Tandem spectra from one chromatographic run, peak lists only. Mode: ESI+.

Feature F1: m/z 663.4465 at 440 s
327.063; 107
383.136; 342
439.200; 527
440.187; 114
495.260; 1000
496.265; 285
551.320; 533
552.327; 176
607.378; 302
663.451; 102

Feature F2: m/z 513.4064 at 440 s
257.847; 84
289.185; 92
408.239; 112
511.364; 108
513.406; 1000

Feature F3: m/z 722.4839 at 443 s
439.192; 178
495.258; 525
496.262; 206
551.322; 649
552.329; 79
607.382; 302
608.381; 145
663.447; 130
685.434; 1000
686.430; 194

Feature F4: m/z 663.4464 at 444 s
327.073; 130
383.134; 264
439.197; 428
440.198; 240
495.259; 1000
496.259; 260
551.320; 659
552.325; 195
607.382; 204
608.380; 122

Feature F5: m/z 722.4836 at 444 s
439.195; 571
495.256; 935
496.267; 263
551.321; 660
552.329; 237
607.382; 658
608.385; 128
663.441; 176
664.446; 138
685.432; 1000

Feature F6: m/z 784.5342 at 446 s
122.095; 1000
123.093; 222
124.080; 43
374.181; 41
439.191; 32
495.263; 109
551.317; 33
607.368; 65
608.370; 60
663.523; 32

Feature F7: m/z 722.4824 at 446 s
383.132; 147
439.199; 599
495.258; 1000
496.256; 238
551.325; 517
552.326; 515
607.380; 599
608.389; 455
663.449; 174
685.427; 715

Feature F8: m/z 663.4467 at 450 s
383.130; 466
439.195; 633
440.200; 455
495.260; 1000
496.260; 309
551.318; 927
552.324; 375
607.383; 333
608.388; 240
663.452; 172

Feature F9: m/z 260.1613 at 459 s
147.063; 398
159.067; 243
175.058; 695
175.135; 166
176.064; 305
186.055; 185
188.062; 120
190.067; 151
194.949; 135
260.163; 1000

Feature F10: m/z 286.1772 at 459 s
116.991; 98
120.072; 91
146.085; 102
175.062; 175
186.052; 353
187.056; 309
188.066; 178
200.071; 178
202.094; 98
286.174; 1000

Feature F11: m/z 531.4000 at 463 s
83.085; 75
85.096; 104
104.997; 1000
105.998; 81
123.009; 81
143.050; 88
169.189; 171
345.208; 114
363.201; 81
529.405; 127

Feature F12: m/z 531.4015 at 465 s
77.005; 99
85.099; 122
86.098; 75
89.008; 58
105.000; 1000
160.015; 60
177.025; 70
273.195; 66
345.203; 186
346.204; 60

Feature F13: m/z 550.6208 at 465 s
263.192; 51
313.176; 1000
550.618; 115

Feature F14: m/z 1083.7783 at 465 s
263.192; 33
313.176; 391
314.180; 65
553.384; 1000
554.386; 286
555.382; 61

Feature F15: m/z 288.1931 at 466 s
148.071; 83
159.065; 110
175.058; 401
186.050; 208
188.071; 211
190.076; 80
198.085; 125
214.086; 88
286.177; 1000
288.191; 637

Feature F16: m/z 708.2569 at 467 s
333.034; 104
383.076; 55
421.093; 59
651.196; 238
652.185; 72
653.192; 121
667.226; 1000
668.232; 387
669.224; 298
671.211; 87

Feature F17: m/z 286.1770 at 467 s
147.065; 115
158.053; 89
172.070; 120
175.059; 242
176.060; 102
186.049; 456
187.056; 81
188.069; 120
198.121; 76
286.176; 1000

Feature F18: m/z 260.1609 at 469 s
120.044; 85
147.057; 71
159.068; 71
161.040; 73
175.059; 527
176.063; 122
177.055; 64
186.055; 64
188.063; 249
260.159; 1000

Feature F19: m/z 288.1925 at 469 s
128.044; 150
146.065; 179
159.065; 146
165.151; 150
175.059; 763
186.052; 550
187.053; 171
188.065; 221
188.133; 142
286.175; 1000

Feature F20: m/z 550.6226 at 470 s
298.335; 709
313.178; 1000
314.180; 222
507.338; 214
546.942; 171

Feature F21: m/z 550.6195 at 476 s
130.151; 53
171.118; 85
172.078; 56
286.188; 46
298.338; 206
311.302; 49
313.205; 51
379.152; 78
505.296; 63
550.615; 1000

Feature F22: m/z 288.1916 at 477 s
133.046; 63
146.052; 114
175.058; 343
186.052; 488
187.044; 118
188.065; 129
202.083; 66
286.173; 514
286.307; 70
288.189; 1000

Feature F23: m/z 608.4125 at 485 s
123.101; 26
339.206; 24
399.271; 29
407.348; 29
533.343; 28
542.093; 40
547.299; 54
586.540; 26
589.214; 32
608.411; 1000

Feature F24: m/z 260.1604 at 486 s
147.065; 156
148.056; 74
149.066; 80
168.080; 85
175.056; 292
188.063; 105
189.075; 89
190.089; 71
242.155; 71
260.157; 1000

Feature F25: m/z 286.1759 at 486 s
88.079; 123
156.080; 99
175.059; 1000
176.043; 137
186.047; 565
186.116; 123
188.074; 120
189.074; 195
217.109; 127
286.178; 986

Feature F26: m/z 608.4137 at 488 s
87.041; 40
139.038; 31
175.101; 24
239.084; 51
254.224; 30
299.065; 24
498.257; 28
605.405; 28
606.278; 32
608.411; 1000

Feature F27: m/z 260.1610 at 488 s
144.043; 56
147.062; 162
148.056; 76
159.057; 60
175.062; 300
176.067; 109
186.090; 58
188.072; 109
258.142; 96
260.160; 1000

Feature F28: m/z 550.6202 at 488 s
174.124; 66
296.326; 57
298.342; 97
299.336; 114
360.219; 83
372.160; 54
451.395; 83
492.314; 77
550.616; 1000

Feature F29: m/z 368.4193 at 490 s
324.321; 116
366.293; 49
368.416; 1000

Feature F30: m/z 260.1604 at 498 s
146.059; 113
147.064; 203
159.066; 81
162.046; 72
175.057; 349
187.066; 75
189.068; 72
198.087; 81
258.149; 63
260.162; 1000

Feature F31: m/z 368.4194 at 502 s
284.297; 131
324.328; 53
346.932; 53
368.424; 1000

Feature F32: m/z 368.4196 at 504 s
292.133; 46
303.062; 61
324.312; 41
325.328; 80
368.424; 1000

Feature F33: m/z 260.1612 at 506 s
146.059; 77
147.066; 223
159.076; 70
160.066; 57
172.073; 63
175.061; 405
188.069; 94
189.070; 92
258.152; 99
260.165; 1000

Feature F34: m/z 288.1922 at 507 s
146.058; 92
147.068; 52
173.078; 62
175.062; 379
186.054; 377
187.059; 84
188.071; 98
201.076; 63
286.180; 695
288.193; 1000

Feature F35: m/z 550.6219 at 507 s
288.203; 62
298.347; 119
299.348; 74
379.166; 81
413.334; 45
465.735; 55
517.225; 54
546.282; 52
548.399; 84
550.628; 1000

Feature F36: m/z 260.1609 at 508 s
146.062; 104
147.072; 95
174.035; 45
175.060; 612
176.067; 173
186.053; 53
188.077; 58
189.077; 97
258.151; 116
260.163; 1000

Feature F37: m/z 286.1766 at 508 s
146.059; 202
147.069; 260
159.072; 65
172.075; 101
175.062; 671
186.056; 590
188.071; 251
202.086; 160
284.331; 163
286.180; 1000

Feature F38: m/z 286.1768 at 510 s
146.058; 155
147.066; 319
159.076; 136
174.055; 116
175.061; 750
176.073; 94
186.053; 1000
187.055; 94
188.071; 319
198.086; 136

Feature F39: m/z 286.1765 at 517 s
146.064; 76
147.059; 139
159.059; 85
175.066; 165
176.043; 85
186.050; 867
187.059; 326
188.066; 171
202.068; 120
286.178; 1000

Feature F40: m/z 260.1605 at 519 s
147.067; 199
148.074; 64
159.067; 282
175.063; 404
176.143; 64
186.055; 135
188.067; 96
198.924; 67
258.157; 64
260.162; 1000

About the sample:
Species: Pseudomonas aeruginosa
Instrument: microTOF LC
Genotype: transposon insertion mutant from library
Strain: PA14
Extract: ethyl acetate/methanol
Project: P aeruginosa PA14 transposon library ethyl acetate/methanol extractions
